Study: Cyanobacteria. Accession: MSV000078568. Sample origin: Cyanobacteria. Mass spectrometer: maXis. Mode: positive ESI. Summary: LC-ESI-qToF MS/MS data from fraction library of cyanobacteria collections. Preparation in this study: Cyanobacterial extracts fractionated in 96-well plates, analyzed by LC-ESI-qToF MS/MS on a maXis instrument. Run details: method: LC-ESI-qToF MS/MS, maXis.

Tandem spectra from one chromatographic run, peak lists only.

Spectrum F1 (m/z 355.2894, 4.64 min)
Peak m/z,abundance
124.985,0.63
135.120,0.63
198.942,0.62
219.096,0.63
220.935,0.61
223.903,0.63
250.103,0.78
254.897,0.62
268.115,0.61
275.168,0.93
277.046,0.73
277.109,0.63
277.958,0.68
279.150,0.72
279.200,0.72
287.910,0.68
288.928,1.00
293.143,0.69
298.897,0.62
308.910,0.99
313.147,0.62
314.137,0.66
316.212,0.70
319.159,0.62
321.292,0.84
328.167,0.68
330.013,0.61
331.131,0.68
333.170,0.80
335.973,0.61
336.301,0.61
337.189,0.61
340.233,0.61
352.323,0.70
353.233,0.95

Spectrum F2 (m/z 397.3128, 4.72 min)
Peak m/z,abundance
95.081,0.02
133.094,0.03
162.096,0.03
170.104,0.03
179.143,0.03
229.121,0.04
257.967,0.03
261.930,0.03
268.167,0.03
270.945,0.02
285.955,0.03
287.910,0.03
295.053,0.03
303.062,0.03
306.293,0.02
312.844,0.02
318.694,0.03
321.236,0.02
325.043,0.03
326.400,0.03
330.190,0.03
337.177,1.00
338.179,0.32
339.179,0.04
341.173,0.05
341.925,0.04
342.955,0.03
348.023,0.03
352.942,0.03
353.203,0.03
366.156,0.03
381.235,0.03
382.721,0.03
382.915,0.02
395.274,0.04
395.313,0.03

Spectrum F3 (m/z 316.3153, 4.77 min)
Peak m/z,abundance
67.090,0.20
105.026,0.19
115.049,0.21
119.009,0.24
133.065,0.23
136.121,0.22
143.036,0.21
143.084,0.26
144.078,0.62
157.096,0.40
159.101,0.22
162.064,0.21
169.099,0.30
171.113,0.20
183.115,0.20
184.116,0.20
194.094,0.20
196.119,0.31
199.151,0.22
206.109,0.20
212.150,0.31
225.170,0.22
230.075,0.26
236.110,0.28
237.154,0.23
239.134,0.24
241.119,0.42
244.031,0.22
251.184,0.34
253.197,0.34
255.138,0.27
288.124,0.24
297.182,0.80
298.186,0.20
299.195,0.30
314.207,1.00

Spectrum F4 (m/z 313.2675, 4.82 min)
Peak m/z,abundance
95.089,0.26
122.101,0.27
134.072,0.29
147.114,0.26
157.100,0.31
169.127,0.33
176.144,0.26
186.060,0.37
186.130,0.31
188.959,0.26
198.185,0.32
199.912,0.26
200.943,0.28
205.791,0.28
223.061,0.31
225.166,0.26
226.956,0.32
230.924,0.25
236.127,0.28
245.105,0.29
246.078,0.38
255.129,0.26
255.174,0.33
255.941,0.28
256.062,0.30
261.898,0.29
267.122,0.27
275.227,0.26
277.182,0.27
292.065,0.26
294.240,0.42
297.179,0.30
311.158,0.40
311.257,1.00

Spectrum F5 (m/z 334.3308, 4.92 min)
Peak m/z,abundance
89.013,0.03
126.127,0.04
165.110,0.08
169.026,0.03
179.039,0.03
194.111,0.06
196.048,0.03
197.133,0.03
205.142,0.20
206.113,0.11
206.145,0.06
207.116,0.03
214.128,0.03
217.140,0.03
218.151,0.08
219.153,0.06
223.146,0.03
234.142,0.07
245.156,0.05
246.145,1.00
247.147,0.10
250.956,0.03
254.152,0.03
257.980,0.04
262.150,0.04
264.128,0.03
274.178,0.04
288.193,0.04
290.927,0.04
291.083,0.03
295.022,0.03
308.274,0.03
316.220,0.11
317.228,0.11
332.173,0.03
332.217,0.10

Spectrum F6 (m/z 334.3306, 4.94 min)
Peak m/z,abundance
58.083,0.08
110.058,0.09
165.111,0.30
166.126,0.08
189.140,0.11
190.113,0.09
194.112,0.37
197.973,0.09
198.932,0.09
205.143,0.29
206.113,0.95
207.118,0.10
212.155,0.09
216.128,0.15
218.147,0.21
223.157,0.11
234.148,0.09
241.900,0.09
245.142,0.19
246.145,1.00
247.149,0.24
256.024,0.09
257.974,0.13
274.221,0.09
276.907,0.08
278.247,0.09
288.199,0.11
296.152,0.09
298.251,0.09
303.048,0.08
316.127,0.13
316.225,0.67
317.233,0.22
332.171,0.15
332.224,0.16
332.789,0.10

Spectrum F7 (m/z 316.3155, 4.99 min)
Peak m/z,abundance
92.122,0.59
107.961,0.67
108.098,0.79
111.111,0.70
111.127,0.68
119.087,0.62
119.833,0.82
157.100,0.68
158.959,0.62
179.964,0.58
180.943,0.58
201.099,0.66
213.986,0.77
216.971,0.67
229.116,0.63
230.890,0.58
237.147,0.62
237.779,0.62
239.060,0.77
241.151,0.71
242.120,0.58
253.188,0.64
257.012,0.63
261.982,0.68
273.250,0.68
281.924,0.73
285.323,0.66
287.755,0.74
297.053,0.77
297.177,1.00
297.204,0.63
299.201,0.63
302.889,0.67
303.128,0.60
309.667,0.60
314.225,0.62

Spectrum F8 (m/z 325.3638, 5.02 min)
Peak m/z,abundance
155.111,0.62
157.078,0.54
186.932,0.76
193.091,0.51
203.014,0.65
204.145,0.50
205.001,0.50
207.116,0.63
207.141,0.55
208.128,0.60
212.121,0.72
212.951,0.55
215.175,0.67
226.095,0.62
226.988,0.68
227.882,0.62
233.025,0.51
239.205,0.53
249.088,0.50
269.924,0.51
277.180,0.74
281.191,0.73
283.142,0.64
285.272,1.00
285.844,0.77
286.161,0.63
288.191,0.72
291.954,0.55
292.308,0.51
294.056,0.71
298.919,0.62
303.283,0.51
307.154,0.53
308.298,0.51
316.120,0.65
323.208,0.60

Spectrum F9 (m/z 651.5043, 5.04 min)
Peak m/z,abundance
46.047,0.28
120.088,0.28
140.067,0.27
226.955,0.35
228.069,0.30
274.139,0.27
296.168,0.49
304.089,0.34
307.171,0.27
328.147,0.32
334.003,0.37
335.212,0.31
356.146,0.29
376.841,0.27
433.209,1.00
434.214,0.40
454.792,0.30
467.890,0.31
486.397,0.34
524.992,0.30
525.490,0.30
541.834,0.30
549.067,0.30
554.309,0.27
561.203,0.36
566.733,0.27
573.791,0.30
573.934,0.28
578.803,0.29
582.986,0.30
585.921,0.30
594.301,0.41
617.852,0.30
619.684,0.28
633.018,0.32
633.291,0.28

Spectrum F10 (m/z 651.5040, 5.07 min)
Peak m/z,abundance
107.084,0.21
109.066,0.21
135.000,0.23
226.978,0.23
255.168,0.19
296.165,0.20
301.117,0.25
317.235,0.25
328.222,0.20
336.151,0.23
336.185,0.48
339.242,0.20
357.160,0.21
362.927,0.23
377.413,0.19
404.107,0.21
433.207,0.60
434.212,0.32
445.854,0.20
465.142,0.20
486.204,0.29
513.211,0.28
513.819,0.20
524.768,0.21
553.739,0.27
556.962,0.22
576.281,1.00
577.299,0.26
579.055,0.21
588.302,0.20
588.790,0.36
589.084,0.24
594.287,0.41
605.349,0.20
608.322,0.20
649.404,0.20

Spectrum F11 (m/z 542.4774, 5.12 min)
Peak m/z,abundance
100.112,0.14
150.096,0.08
206.117,0.07
235.086,0.07
245.184,1.00
246.187,0.34
274.913,0.09
276.152,0.08
294.930,0.07
324.889,0.09
334.174,0.08
344.235,0.08
346.051,0.08
356.209,0.08
402.137,0.08
406.411,0.10
419.833,0.08
431.834,0.07
435.867,0.07
439.936,0.09
441.304,0.08
452.333,0.07
455.263,0.08
457.998,0.07
476.870,0.07
478.684,0.08
483.162,0.07
493.564,0.09
498.493,0.12
500.246,0.08
510.006,0.15
514.331,0.15
519.004,0.09
522.437,0.08
526.795,0.07
529.003,0.09

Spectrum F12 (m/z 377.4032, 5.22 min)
Peak m/z,abundance
156.074,0.19
162.971,0.18
166.034,0.20
171.089,0.24
173.102,0.21
173.130,0.19
195.087,1.00
196.093,0.51
197.018,0.18
205.072,0.18
209.099,0.20
215.210,0.19
215.759,0.20
218.001,0.23
220.930,0.25
221.139,0.18
229.908,0.22
243.018,0.21
278.211,0.20
282.913,0.24
283.148,0.19
285.083,0.19
288.004,0.18
293.021,0.24
298.158,0.20
302.898,0.24
316.219,0.18
321.189,0.23
324.153,0.18
324.981,0.18
329.037,0.23
329.138,0.23
332.022,0.21
344.892,0.19
363.173,0.20
375.266,0.19

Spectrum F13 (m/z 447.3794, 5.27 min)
Peak m/z,abundance
106.917,0.64
133.977,0.61
159.110,0.74
163.114,0.61
177.161,0.67
218.154,0.74
272.138,0.72
277.208,0.79
285.225,0.71
287.083,0.74
293.153,0.65
299.210,0.75
303.058,0.71
308.054,0.67
314.903,0.64
316.211,1.00
325.229,0.67
325.818,0.64
326.702,0.65
327.876,0.72
329.875,0.68
335.933,0.81
339.213,0.85
350.153,0.67
379.883,0.76
383.258,0.65
384.170,0.65
388.889,0.81
391.401,0.74
399.399,0.78
403.395,0.79
412.435,0.65
419.078,0.69
425.848,0.71
445.255,0.90
445.295,0.81

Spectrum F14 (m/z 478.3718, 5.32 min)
Peak m/z,abundance
114.090,1.00
145.105,0.50
278.134,0.61
294.179,0.51
301.989,0.52
364.298,0.49
407.006,0.48
441.395,0.47
445.087,0.50
460.217,0.63
469.187,0.47
476.327,0.48

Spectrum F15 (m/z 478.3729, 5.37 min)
Peak m/z,abundance
475.230,0.45
475.724,0.66
476.726,1.00

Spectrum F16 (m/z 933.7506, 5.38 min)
Peak m/z,abundance
188.172,0.02
211.110,0.01
220.046,0.02
237.849,0.02
264.834,0.02
272.168,0.02
335.889,0.01
336.239,0.02
355.962,0.01
375.212,0.01
379.182,0.01
385.342,0.02
403.698,0.01
408.031,0.01
440.191,0.01
467.864,0.01
475.219,0.01
475.376,0.01
476.257,0.01
477.717,0.01
477.796,0.01
478.233,1.00
478.653,0.01
478.975,0.02
479.010,0.02
479.235,0.28
480.230,0.40
481.239,0.14
482.007,0.02
490.570,0.01
720.317,0.02
748.645,0.01
782.026,0.01
823.795,0.02
826.808,0.02
863.320,0.01

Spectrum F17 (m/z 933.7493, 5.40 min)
Peak m/z,abundance
115.913,0.07
253.878,0.04
280.981,0.05
304.890,0.04
341.209,0.05
391.172,0.04
453.781,0.05
470.082,0.04
478.232,1.00
479.236,0.47
479.288,0.08
480.230,0.26
480.874,0.04
481.124,0.04
481.231,0.07
482.251,0.08
589.334,0.05
602.208,0.04
638.802,0.05
687.307,0.04
696.678,0.05
716.443,0.04
753.224,0.05
805.344,0.04
811.784,0.06
839.704,0.04
864.441,0.04
868.730,0.04
873.094,0.05

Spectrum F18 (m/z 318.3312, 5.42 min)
Peak m/z,abundance
85.947,0.56
91.051,0.55
97.908,0.55
129.901,0.44
136.125,0.47
147.125,0.43
151.116,0.55
162.969,0.65
165.975,0.50
172.069,0.48
173.096,0.44
178.102,0.46
180.977,0.48
189.091,0.44
209.055,0.42
220.068,0.50
225.096,0.43
233.023,0.43
243.145,0.42
244.911,0.41
255.170,0.43
256.026,0.44
261.143,0.45
261.938,0.51
272.040,0.59
275.769,0.42
291.357,0.60
292.064,0.47
297.158,0.61
298.253,0.42
299.211,0.58
299.268,0.57
302.281,0.86
303.270,0.79
316.225,1.00
316.313,0.46

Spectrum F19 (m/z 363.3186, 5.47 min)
Peak m/z,abundance
100.922,0.20
101.004,0.22
140.078,0.20
142.119,0.25
146.973,0.25
158.972,0.19
223.115,0.23
226.945,0.23
249.870,0.27
251.174,0.19
255.189,0.24
264.263,0.24
264.963,0.21
288.842,0.20
289.066,0.19
291.929,0.24
297.158,0.21
301.863,0.19
302.279,0.21
309.284,0.23
310.146,0.20
315.101,0.23
317.096,0.20
319.194,0.19
319.874,0.26
320.294,1.00
320.898,0.19
328.867,0.19
340.974,0.30
343.160,0.19
345.103,0.21
349.052,0.21
357.228,0.19
360.236,0.22
361.269,0.20
361.328,0.19

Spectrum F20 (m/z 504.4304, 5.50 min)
Peak m/z,abundance
147.077,0.16
173.073,0.17
202.141,0.19
240.089,0.19
277.105,0.19
278.216,0.17
305.123,0.20
315.879,0.17
322.170,0.29
331.178,0.18
333.399,0.24
341.156,0.16
351.171,0.18
353.997,0.16
359.957,0.17
363.204,0.16
375.154,0.19
376.856,0.20
379.197,0.16
404.907,0.17
405.861,0.16
412.015,0.17
413.196,0.19
414.832,0.16
418.928,0.16
425.840,0.20
428.803,0.16
434.845,0.20
434.949,0.17
444.241,0.17
460.851,0.32
462.234,0.24
463.243,0.30
464.529,0.17
470.194,0.20
502.272,1.00

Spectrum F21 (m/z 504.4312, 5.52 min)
Peak m/z,abundance
105.028,0.18
135.076,0.19
140.996,0.19
150.061,0.19
198.146,0.19
211.058,0.17
272.092,0.20
273.154,0.24
287.323,0.18
292.177,0.19
293.100,0.20
295.203,0.20
326.983,0.22
335.036,0.18
336.259,0.22
375.848,0.18
391.866,0.19
392.836,0.18
400.434,0.18
402.105,0.18
415.756,0.19
417.206,0.19
421.200,0.23
428.164,0.22
435.260,0.20
442.072,0.19
443.843,0.26
462.246,0.28
464.234,0.19
470.218,0.19
476.734,0.22
486.115,0.18
486.294,0.19
501.276,0.20
502.271,1.00
502.356,0.30

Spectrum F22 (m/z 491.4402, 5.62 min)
Peak m/z,abundance
139.036,0.56
149.133,0.30
155.029,0.28
170.051,0.94
184.034,0.30
185.039,0.28
258.119,0.30
269.070,0.31
284.196,0.32
288.927,0.54
290.024,0.32
301.220,0.30
306.176,0.33
309.102,0.30
313.244,0.29
325.159,1.00
337.275,0.30
372.720,0.32
397.106,0.30
405.217,0.30
424.842,0.35
437.741,0.30
439.154,0.31
446.210,0.30
447.190,0.36
450.855,0.30
453.504,0.35
456.298,0.34
473.059,0.45
473.283,0.85
473.339,0.54
474.279,0.72
477.308,0.36
488.303,0.28
489.027,0.28
489.270,0.78

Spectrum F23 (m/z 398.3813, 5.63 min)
Peak m/z,abundance
113.858,0.64
119.832,0.70
163.042,0.63
196.080,0.54
210.072,0.51
211.143,0.53
221.130,0.56
227.145,0.77
245.001,0.61
249.121,0.64
250.099,0.64
254.128,0.73
260.192,0.51
264.904,0.51
269.207,0.64
271.120,0.56
277.920,0.56
281.886,0.51
296.294,0.51
301.154,0.60
301.351,0.70
305.205,0.63
315.185,1.00
318.252,0.53
319.226,0.51
321.959,0.51
323.157,0.51
327.381,0.59
334.270,0.51
336.837,0.59
345.964,0.76
353.206,0.50
354.181,0.56
365.258,0.50
380.199,0.66
383.272,0.73

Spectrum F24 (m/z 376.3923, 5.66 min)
Peak m/z,abundance
91.053,0.05
100.094,0.05
105.066,0.05
121.062,0.20
121.084,0.06
121.926,0.05
127.018,0.06
133.102,0.08
134.103,0.05
136.079,0.05
140.092,0.04
146.062,0.06
155.100,0.05
156.136,0.04
171.044,0.04
172.128,0.05
188.073,0.06
223.126,0.04
224.203,0.05
232.137,0.04
234.045,0.06
283.133,0.04
285.223,0.08
296.047,0.04
296.211,0.06
297.137,0.04
298.924,0.05
309.889,0.05
334.194,0.05
335.150,0.05
336.866,0.05
343.278,0.05
344.126,0.05
344.256,1.00
345.260,0.18
346.290,0.04

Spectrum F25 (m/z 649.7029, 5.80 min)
Peak m/z,abundance
138.058,0.05
150.086,0.05
168.209,0.05
194.110,0.05
206.113,0.78
207.115,0.13
208.119,0.06
220.128,0.10
225.090,0.06
234.140,0.06
259.103,0.05
262.220,0.06
264.160,0.07
285.178,0.05
318.240,0.12
319.240,0.05
321.129,0.05
334.210,0.06
336.248,1.00
337.116,0.05
337.189,0.06
337.250,0.28
338.169,0.05
339.262,0.05
341.214,0.06
342.159,0.06
383.157,0.07
389.121,0.06
466.255,0.05
495.972,0.06
506.765,0.05
513.215,0.06
542.496,0.07
550.284,0.05
568.833,0.05
612.352,0.05

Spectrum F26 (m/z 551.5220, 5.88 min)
Peak m/z,abundance
105.004,0.08
115.010,0.07
142.164,0.07
177.177,0.06
201.067,0.06
214.058,0.06
215.753,0.06
217.124,0.06
225.048,0.07
250.116,0.06
251.127,0.10
263.130,0.70
264.134,0.09
266.143,0.06
268.125,0.07
281.141,0.35
281.239,0.09
282.145,0.09
295.157,1.00
296.160,0.14
297.163,0.10
299.147,0.18
300.150,0.07
305.120,0.06
313.166,0.78
314.169,0.20
317.158,0.09
331.181,0.07
360.153,0.06
405.104,0.06
414.147,0.07
439.802,0.06
439.882,0.06
473.360,0.06
504.277,0.06
548.315,0.07

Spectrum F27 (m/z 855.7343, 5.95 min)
Peak m/z,abundance
142.951,0.51
200.124,0.58
265.138,0.48
307.145,1.00
336.251,0.60
337.260,0.52
347.163,0.51
362.996,0.52
381.208,0.52
403.200,0.52
403.812,0.60
441.324,0.49
499.752,0.69
518.275,0.99
551.228,0.56
571.317,0.70
651.234,0.51
685.271,0.52
696.560,0.57
697.359,0.58
700.695,0.50
731.509,0.51
732.775,0.50
734.986,0.49
757.450,0.49
760.237,0.59
776.165,0.55
792.918,0.55
794.107,0.55
794.791,0.61
799.331,0.58
807.014,0.50
851.653,0.49
852.316,0.61
852.502,0.50
853.472,0.56

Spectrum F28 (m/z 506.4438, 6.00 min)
Peak m/z,abundance
163.007,0.04
194.835,0.03
224.032,0.03
235.092,0.03
272.175,0.03
303.256,0.03
303.367,0.04
316.386,0.03
316.850,0.03
319.118,0.03
342.856,0.03
354.143,0.08
356.131,0.06
368.905,0.03
378.083,0.04
379.275,0.04
380.193,0.09
399.047,0.03
408.229,0.06
409.231,0.07
410.219,0.05
416.200,0.04
417.748,0.03
419.222,0.03
419.748,0.04
425.127,0.03
430.871,0.03
434.477,0.04
437.143,0.06
442.215,0.03
465.238,0.04
471.311,0.03
473.482,0.03
497.011,0.04
503.250,0.04
504.284,1.00

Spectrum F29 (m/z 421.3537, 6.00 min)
Peak m/z,abundance
127.151,0.78
128.059,0.70
133.103,0.74
141.086,0.80
146.981,0.74
160.106,0.74
179.092,0.93
200.059,0.85
206.114,0.81
208.062,0.76
215.146,0.83
217.089,0.83
236.152,0.83
252.875,1.00
262.049,0.70
265.080,1.00
286.248,0.67
287.246,0.78
288.928,0.74
295.156,0.67
311.228,0.76
321.132,0.87
322.152,0.81
332.194,0.89
334.658,1.00
338.203,0.68
342.845,0.67
345.267,0.67
347.671,0.68
348.176,0.81
373.172,0.70
381.193,0.87
401.683,0.70
418.199,0.83
419.353,0.74

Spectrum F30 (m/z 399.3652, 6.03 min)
Peak m/z,abundance
57.889,0.05
125.001,0.08
132.093,0.06
137.068,0.08
143.010,0.06
152.008,0.05
157.066,0.06
162.129,0.06
169.018,0.06
185.103,0.06
197.984,0.05
199.002,0.08
199.021,0.05
199.072,0.70
200.081,0.06
201.093,0.07
217.130,0.06
219.014,0.07
224.142,0.06
243.093,0.05
253.150,0.05
260.110,0.08
268.872,0.06
271.125,0.07
299.162,1.00
300.164,0.07
301.167,0.05
343.180,0.07
349.693,0.06
352.819,0.08
353.121,0.06
355.129,0.07
365.134,0.06
370.194,0.07
383.225,0.12
397.292,0.06
